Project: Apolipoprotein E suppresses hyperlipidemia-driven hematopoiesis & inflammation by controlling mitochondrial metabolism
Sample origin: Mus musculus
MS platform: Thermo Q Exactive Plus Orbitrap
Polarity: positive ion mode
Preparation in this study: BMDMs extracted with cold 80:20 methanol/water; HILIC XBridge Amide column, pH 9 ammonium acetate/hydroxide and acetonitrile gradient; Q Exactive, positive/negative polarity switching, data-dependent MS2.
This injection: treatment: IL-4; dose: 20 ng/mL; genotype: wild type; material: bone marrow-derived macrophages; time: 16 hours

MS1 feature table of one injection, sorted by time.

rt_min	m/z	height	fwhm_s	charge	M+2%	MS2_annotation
3.68	774.598	2.4e6	8	1	-
3.71	732.553	8.5e7	7	1	16
3.71	730.538	1.5e7	7	1	-
3.71	746.569	1.1e7	8	1	-
3.71	704.522	9.4e6	7	1	-
3.71	706.537	7.8e6	5	1	-
3.71	718.537	4.8e6	7	-	-
3.71	744.553	3.4e6	7	1	-
3.71	198.053	2.6e6	8	-	-
3.71	766.536	2.3e6	7	1	-
3.71	466.175	2.1e6	7	-	-
3.71	720.551	2.1e6	7	-	-
3.71	728.522	1.8e6	7	-	-
3.74	332.331	7.3e6	7	1	-
3.74	360.362	4.7e6	5	-	-
3.74	226.165	3.8e6	5	-	-
3.74	209.138	3.3e6	5	-	-
3.74	302.233	1.9e6	10	-	-
3.79	496.340	5.6e6	7	1	-	LPC 16:0, C24H50NO7P [M+H]+
3.82	524.372	3.1e6	7	1	-	LPC 18:0, C26H54NO7P [M+H]+
3.96	181.028	2.1e6	29	-	-
4.07	217.104	7.4e6	22	1	-
4.07	233.078	1.8e6	27	1	7
4.13	192.159	4.9e6	23	1	-
4.16	195.123	3.6e7	32	1	1
4.16	83.060	1.6e7	12	-	-
4.16	298.096	9.4e6	37	-	-	5'-methylthioadenosine, C11H15N5O3S [M+H]+
4.16	256.175	4.7e6	30	1	-
4.16	173.078	4.6e6	17	1	-
4.16	300.201	4.2e6	25	1	-
4.16	344.227	3.4e6	23	1	3
4.16	239.149	3.3e6	32	1	-
4.16	388.253	2.5e6	22	1	-
4.16	258.198	1.9e6	35	1	-
4.18	212.149	1.2e7	34	1	-
4.27	81.045	5.9e6	20	-	-
4.27	200.145	2.2e6	47	1	-
4.30	123.055	1.8e7	29	1	-	Nicotinamide, C6H6N2O [M+H]+
4.30	151.096	1.4e7	37	1	1
4.30	168.123	8.8e6	39	1	-
4.30	132.102	3.4e6	62	-	-
4.32	122.081	3.3e6	54	-	-
4.38	83.060	1.7e7	15	-	-
4.38	144.982	3.3e6	49	-	-
4.38	101.071	2.6e6	56	1	-
4.49	81.045	6.3e6	12	-	-
4.63	83.060	1.7e7	20	1	-
4.75	83.060	1.6e7	10	-	-
4.78	239.175	6.4e6	63	1	-
4.80	81.045	6.8e6	27	-	-
4.86	170.081	8.7e6	7	-	-
4.89	105.042	2.8e6	62	-	-
4.92	81.045	6.4e6	7	-	-
4.95	79.990	3.2e6	66	-	-
5.00	81.045	6.7e6	14	-	-
5.00	105.042	3.7e6	7	-	-
5.00	132.102	3.0e6	7	-	-
5.03	208.154	2.8e7	56	1	-
5.03	170.081	1.7e7	19	1	1
5.03	95.060	1.9e6	103	-	-	C5H7N2+
5.06	83.060	1.7e7	7	-	-
5.14	64.016	4.4e6	7	-	-
5.34	79.990	4.7e6	24	-	-
5.43	83.060	1.8e7	36	-	-
5.43	81.045	6.7e6	7	-	-
5.57	171.149	6.5e7	27	1	-	C9H19N2O+
5.57	202.180	2.9e7	22	1	-
5.57	64.016	5.3e6	12	-	-
5.57	79.990	5.0e6	17	-	-
5.57	105.042	4.7e6	56	1	-
5.57	132.102	3.0e6	27	-	-
5.66	64.016	5.1e6	26	1	-
5.66	79.990	4.1e6	14	-	-
5.71	167.093	2.8e6	26	1	-
5.86	83.060	1.3e7	7	-	-
6.08	105.042	2.1e6	7	-	-
6.11	83.060	8.4e6	10	-	-
6.17	81.045	3.2e6	19	-	-
6.34	105.042	2.6e6	15	-	-
6.43	81.045	3.5e6	12	-	-
6.43	105.042	3.0e6	15	-	-
6.43	136.048	2.0e6	17	1	-
6.46	227.125	3.5e6	12	1	-
6.46	132.102	2.3e6	24	-	-
6.65	114.066	2.5e7	22	1	-
6.68	105.042	2.6e6	15	-	-
6.68	79.990	2.5e6	10	-	-
6.71	181.028	2.9e6	46	-	-
6.71	165.051	2.5e6	46	1	13
6.77	170.081	1.4e7	7	-	-
6.77	83.060	1.1e7	57	-	-
6.77	246.170	6.9e6	19	1	1
6.80	158.154	1.2e7	9	1	-
6.83	83.060	9.8e6	9	-	-
6.91	199.180	1.9e6	9	1	-
6.97	185.165	2.3e6	9	1	-
6.97	74.096	2.1e6	9	-	-
7.23	134.117	2.1e6	10	1	-
7.26	166.086	3.6e7	7	-	-
7.26	232.154	4.7e6	21	1	-
7.37	205.097	7.6e6	19	1	-	Tryptophan, C11H12N2O2 [M+H]+
7.40	166.086	5.4e7	10	1	-
7.40	148.114	1.4e7	8	1	-
7.40	147.117	3.3e6	8	1	17
7.40	188.070	2.4e6	17	1	-
7.43	104.107	6.5e8	8	1	-
7.43	105.110	3.6e7	8	1	-
7.46	120.081	6.3e6	21	1	-
7.49	104.107	1.7e8	5	1	1
7.51	713.065	1.3e7	43	1	79
7.51	711.068	1.1e7	43	1	-
7.51	717.059	5.8e6	45	1	43
7.51	709.071	5.7e6	45	-	-
7.51	86.096	4.8e6	15	-	-
7.66	144.982	5.0e6	24	-	-
7.66	460.120	2.4e6	8	1	8
7.74	90.055	2.0e6	14	-	-
7.83	144.982	7.2e6	32	1	41
7.86	218.138	7.3e7	10	1	1	C10H20NO4+
7.86	86.096	2.4e7	8	1	-
7.86	335.105	1.4e7	8	1	4
7.86	134.027	4.6e6	7	-	-
7.86	173.128	2.7e6	22	1	-
7.86	132.107	2.5e6	10	-	-
7.86	209.102	2.0e6	8	-	-
7.88	132.102	3.5e8	12	1	-
7.88	220.118	4.7e7	7	1	1
7.88	133.105	2.3e7	8	1	-
7.88	242.100	5.2e6	7	1	-
7.88	122.081	2.4e6	13	1	-
7.88	258.074	2.3e6	7	1	-
7.88	231.084	1.9e6	8	-	-
7.91	164.128	2.9e6	10	1	-
7.94	353.116	1.1e7	15	1	2
7.94	90.055	3.1e6	35	-	-
7.94	137.071	1.9e6	10	-	-
7.96	170.081	4.8e6	18	1	-
7.96	131.118	2.0e6	10	-	-
7.99	133.032	4.7e6	8	-	-
8.02	158.117	7.7e6	15	1	-
8.02	165.051	5.0e6	18	1	-
8.02	198.087	3.4e6	8	1	-
8.02	146.165	3.2e6	12	-	-	C7H20N3+
8.05	150.058	5.2e7	20	1	5	Methionine, C5H11NO2S [M+H]+
8.05	181.028	1.2e7	20	1	-
8.05	315.166	1.1e7	15	1	-
8.05	79.990	7.3e6	31	-	-
8.05	222.055	2.9e6	20	1	-
8.05	241.049	2.5e6	18	1	-
8.05	118.082	2.2e6	26	-	-
8.05	200.023	2.0e6	18	1	-
8.08	105.042	4.8e6	28	-	-
8.13	265.112	3.9e7	13	1	4
8.13	83.060	1.2e7	30	-	-
8.13	133.032	4.7e6	12	1	5
8.16	262.165	4.7e6	15	1	-
8.16	122.071	3.2e6	13	1	-
8.19	140.068	2.1e7	13	1	-
8.19	235.165	2.1e7	8	1	-
8.19	156.042	1.7e7	17	1	7
8.19	382.190	1.1e7	8	1	4
8.19	257.147	5.2e6	7	1	-
8.19	144.102	1.9e6	20	-	-
8.21	118.086	3.0e8	25	1	-	C5H12NO2+
8.21	134.117	1.2e7	20	1	-
8.21	251.196	4.7e6	12	1	-
8.21	81.045	3.9e6	40	-	-
8.27	176.139	6.7e7	7	1	-
8.27	221.186	2.6e6	7	-	-
8.30	104.107	3.1e7	8	1	-
8.35	136.076	4.4e6	8	1	-
8.38	182.081	7.3e7	16	1	-	C9H12NO3+
8.38	83.060	1.2e7	41	-	-
8.38	119.090	8.5e6	7	-	-
8.38	64.016	7.5e6	41	1	-
8.38	105.042	5.2e6	13	1	-
8.38	177.135	2.5e6	8	1	-
8.38	204.131	1.8e6	12	1	-
8.41	204.123	3.3e8	13	1	1
8.41	72.081	1.2e7	16	1	-
8.41	165.054	5.1e6	16	1	-
8.41	81.045	3.7e6	38	-	-
8.43	79.990	8.3e6	5	-	-
8.43	136.076	4.5e6	10	1	-
8.43	90.055	3.0e6	35	-	-
8.46	146.165	3.2e6	13	1	-	spermidine, C7H19N3 [M+H]+
8.49	226.105	3.5e6	16	-	-
8.49	168.044	1.9e6	10	-	-
8.52	156.042	4.5e6	7	-	-
8.52	178.024	4.4e6	8	-	-
8.54	242.079	4.1e7	7	1	6
8.54	257.993	3.9e6	8	1	10
8.54	397.113	2.1e6	5	-	-
8.54	183.005	1.9e6	7	-	-
8.57	193.998	2.0e7	12	1	13
8.57	340.055	6.3e6	8	1	14
8.60	291.975	4.1e6	10	1	21
8.63	79.990	7.5e7	13	-	-
8.63	114.893	1.5e7	18	-	-
8.63	166.951	4.7e6	18	1	13
8.63	275.866	3.4e6	18	-	-
8.65	136.934	2.0e6	11	-	-
8.68	112.896	3.4e7	20	-	-
8.68	212.870	2.2e6	16	-	-
8.71	136.940	3.1e8	16	1	15
8.71	234.917	1.7e8	13	1	22
8.71	79.990	8.1e7	16	-	-
8.71	332.894	8.0e7	13	1	28
8.71	299.910	4.2e7	15	1	23
8.71	430.871	1.9e7	10	1	35
8.71	397.887	1.7e7	15	1	31
8.71	308.849	8.3e6	13	1	54
8.71	495.864	7.9e6	13	1	38
8.71	528.848	7.6e6	10	1	45
8.71	316.920	4.6e6	21	-	-
8.71	210.873	4.4e6	16	-	-
8.71	462.881	4.3e6	15	1	41
8.71	593.841	4.2e6	11	1	53
8.71	626.824	3.4e6	10	1	57
8.71	560.857	3.1e6	15	1	41
8.71	691.817	3.1e6	10	1	59
8.71	238.913	2.3e6	13	-	-
8.71	336.890	2.0e6	13	-	-
8.71	406.826	2.0e6	13	-	-
8.71	277.863	2.0e6	18	-	-
8.71	658.834	1.8e6	13	1	49
8.74	81.988	7.7e6	20	1	-
8.74	136.946	1.9e6	18	-	-
8.79	201.934	1.3e8	18	1	16
8.82	163.978	6.7e7	20	1	6
8.82	205.962	2.1e7	8	1	13
8.82	364.904	1.6e7	16	1	25
8.82	326.948	7.0e6	16	-	-
8.82	303.938	4.5e6	8	-	-
8.82	451.962	3.2e6	7	-	-
8.82	489.919	2.5e6	8	1	31
8.82	368.931	2.2e6	7	-	-
8.82	527.874	1.9e6	15	-	-
8.84	126.022	2.3e8	10	1	5
8.84	143.048	2.0e7	10	1	4
8.84	251.036	1.4e7	7	-	-
8.84	167.048	1.3e7	11	1	4
8.84	64.016	6.1e6	5	-	-
8.84	414.007	4.1e6	8	-	-
8.84	376.051	2.2e6	7	-	-
8.84	381.913	1.9e6	7	-	-
8.87	185.960	5.9e7	7	1	5
8.87	120.966	2.7e7	8	-	-
8.87	105.042	2.4e7	5	-	-
8.87	218.943	1.8e7	8	1	13
8.87	189.988	9.6e6	7	-	-
8.87	116.071	7.7e6	11	1	-
8.87	300.946	7.1e6	5	-	-
8.87	283.937	7.0e6	7	-	-
8.87	310.974	5.6e6	7	-	-
8.87	348.930	5.5e6	5	-	-
8.87	96.922	2.1e6	7	-	-
8.90	169.986	9.0e7	8	1	4
8.90	148.004	5.1e7	7	1	4
8.90	202.969	4.0e7	7	1	6
8.90	284.972	3.8e7	8	1	6
8.90	174.014	1.6e7	7	-	-
8.90	211.012	1.4e7	8	-	-
8.90	267.963	1.3e7	7	-	-
8.90	295.000	9.4e6	7	-	-
8.90	256.017	8.7e6	7	-	-
8.90	349.965	8.5e6	7	1	-
8.90	398.985	5.7e6	5	-	-
8.90	189.030	4.5e6	7	-	-
8.90	431.969	4.1e6	5	-	-
8.90	215.040	4.0e6	5	-	-
8.90	260.928	2.5e6	5	-	-
8.90	513.972	2.1e6	5	-	-
8.90	382.949	2.1e6	7	-	-
8.93	251.989	3.8e7	7	1	4
8.93	333.992	3.1e7	7	-	-
8.93	415.995	1.5e7	8	1	-
8.93	366.975	1.3e7	7	-	-
8.93	497.998	1.0e7	8	1	-
8.93	448.978	6.5e6	8	-	-
8.93	338.020	5.3e6	7	-	-
8.93	530.981	3.3e6	8	1	-
8.93	420.023	2.7e6	5	-	-
8.93	160.034	2.2e6	8	-	-
8.93	612.983	2.1e6	7	-	-
8.93	122.081	1.8e6	11	-	-
8.93	502.026	1.8e6	5	-	-
8.95	244.954	2.0e7	15	1	28
8.95	580.001	7.4e6	7	1	-
8.95	80.948	6.5e6	13	-	-
8.95	162.951	5.9e6	15	-	-
8.95	662.003	5.0e6	7	1	-
8.95	744.006	3.5e6	7	1	-
8.95	135.003	3.4e6	20	-	-
8.95	826.009	2.1e6	7	-	-
8.95	121.974	1.9e6	15	-	-
8.95	82.945	1.9e6	15	-	-
8.98	64.016	1.9e8	7	-	-
8.98	326.957	8.2e6	20	1	35
8.98	408.960	6.4e6	20	1	30
9.01	490.963	4.3e6	29	1	33
9.01	572.966	3.4e6	26	-	-
9.01	654.968	1.9e6	39	1	33
9.06	64.016	2.1e8	7	-	-
9.06	165.013	3.6e6	150	-	-
9.06	186.987	3.4e6	47	-	-
9.06	75.445	2.0e6	10	-	-
9.06	556.009	1.8e6	41	-	-
9.09	597.010	7.8e7	143	1	-
9.09	228.022	9.9e6	148	-	-
9.09	147.022	3.8e6	150	-	-
9.09	66.334	3.1e6	33	-	-
9.14	64.016	2.1e8	6	-	-
9.14	268.987	4.2e6	143	-	-
9.17	761.015	4.2e7	142	-	-
9.17	681.017	2.4e6	85	-	-
9.17	763.020	2.0e6	85	-	-
9.25	64.016	2.2e8	8	-	-
9.28	762.018	7.9e6	88	-	-
9.31	638.011	6.9e6	49	2	-
9.31	186.987	3.6e6	98	-	-
9.31	104.996	1.8e6	34	-	-
9.33	843.017	2.9e7	80	-	-
9.33	802.016	8.8e6	41	1	-
9.33	720.014	8.2e6	44	-	-
9.33	884.019	5.1e6	39	-	-
9.33	802.518	4.0e6	49	-	-
9.33	843.519	3.6e6	39	-	-
9.33	187.005	2.6e6	10	-	-
9.33	269.014	2.5e6	62	-	-
9.33	75.445	2.0e6	70	-	-
9.36	64.016	2.4e8	10	1	-
9.36	105.042	1.3e8	33	-	-
9.36	679.012	5.5e7	142	-	-
9.36	679.514	2.8e6	49	1	-
9.39	146.019	7.7e7	49	-	-
9.39	720.515	3.3e6	50	1	-
9.39	884.521	2.2e6	41	-	-
9.44	748.989	1.9e6	46	-	-
9.47	64.016	2.3e8	8	-	-
9.47	106.046	5.7e6	68	-	-
9.47	761.516	3.6e6	42	-	-
9.47	599.015	2.9e6	142	-	-
9.50	844.021	6.5e6	78	-	-
9.50	187.004	2.5e6	50	-	-
9.55	104.989	2.1e6	18	-	-
9.58	64.016	2.2e8	20	-	-
9.71	132.077	7.0e6	7	-	-
9.74	79.990	7.6e6	41	1	10
9.74	482.003	2.5e6	18	-	-
9.77	186.992	6.4e6	15	-	-
9.77	153.991	6.2e6	16	-	-
9.77	235.994	4.7e6	16	-	-
9.77	317.997	4.7e6	18	1	4
9.77	400.000	3.2e6	16	1	-
9.77	564.006	1.9e6	18	1	-
9.77	104.988	1.9e6	34	-	-
9.80	298.025	1.6e7	16	1	2
9.80	216.022	1.0e7	16	1	-
9.80	380.028	9.0e6	16	1	-
9.80	462.031	7.4e6	16	1	-
9.80	170.033	6.7e6	18	1	-
9.80	626.036	5.6e6	16	1	6
9.80	708.038	3.6e6	16	1	-
9.80	790.041	2.5e6	18	1	-
9.82	146.019	7.1e7	10	-	-
9.82	134.019	2.2e7	16	1	-
9.82	184.094	7.7e6	15	1	-
9.82	544.034	6.3e6	16	1	4
9.82	120.966	5.1e6	51	-	-
9.85	64.016	2.1e8	8	-	-
9.85	154.059	2.4e7	18	1	-
9.85	176.041	1.2e7	16	1	-
9.85	90.055	6.6e6	33	-	-
9.85	136.048	4.7e6	16	1	-
9.85	162.112	4.6e6	15	1	-	C7H16NO3+
9.85	340.046	4.4e6	18	-	-
9.85	422.050	2.7e6	18	1	-
9.85	872.044	1.9e6	18	1	-
9.88	132.077	1.2e7	13	1	-
9.88	366.975	1.0e7	51	1	10
9.88	200.068	8.6e6	16	-	-
9.88	448.978	6.6e6	54	-	-
9.88	258.044	5.0e6	16	1	-
9.88	504.053	2.2e6	16	1	-
9.93	284.972	1.9e7	52	1	-
9.93	202.969	1.2e7	52	1	-
9.93	164.029	8.2e6	13	1	-
9.93	328.035	4.8e6	15	1	-
9.93	246.032	4.5e6	15	1	-
9.93	574.044	2.1e6	15	1	-
9.96	64.016	1.9e8	5	-	-
9.96	530.981	4.5e6	51	1	9
9.96	410.038	3.1e6	15	-	-
9.96	612.983	3.0e6	42	-	-
9.96	492.041	3.0e6	15	1	-
10.04	268.993	8.7e6	147	-	-
10.04	694.986	1.9e6	47	-	-
10.07	64.016	2.0e8	10	-	-
10.07	105.996	4.6e6	8	-	-
